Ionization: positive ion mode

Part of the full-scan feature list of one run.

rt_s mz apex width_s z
1118 119.090 1.2e5 17 -
1118 75.055 1.0e5 18 -
1118 536.165 1.0e5 54 -
1118 209.942 1.0e5 29 -
1118 115.050 6.5e4 82 -
1120 128.940 2.3e5 13 -
1120 128.966 1.8e5 23 -
1120 666.821 7.8e4 15 -
1121 122.097 1.4e5 40 -
1121 128.931 1.2e5 19 -
1123 168.939 2.1e5 13 -
1123 274.890 1.4e5 12 -
1123 380.849 1.2e5 12 -
1123 77.642 8.2e4 7 -
1123 247.166 7.1e4 82 -
1124 235.011 2.0e5 16 -
1124 286.928 9.0e4 15 -
1124 273.167 8.9e4 15 -
1124 74.060 8.4e4 12 -
1124 163.075 7.1e4 15 -
1126 180.964 1.7e5 22 -
1126 616.813 7.5e4 12 -
1126 190.050 6.1e4 15 -
1127 84.963 2.0e5 9 -
1127 313.143 9.5e4 53 -
1127 132.066 8.9e4 77 -
1127 700.767 8.2e4 10 -
1127 100.112 7.8e4 73 -
1127 292.908 6.1e4 18 -
1127 111.056 5.3e4 16 -
1129 128.969 1.5e5 13 -
1129 226.936 9.0e4 18 -
1129 420.332 6.8e4 22 -
1129 484.844 5.9e4 10 -
1129 230.140 5.7e4 75 -
1129 228.232 4.7e4 75 -
1132 224.881 5.8e4 18 -
1132 164.930 5.0e4 12 -
1133 140.972 1.7e5 36 -
1133 184.889 8.7e4 19 -
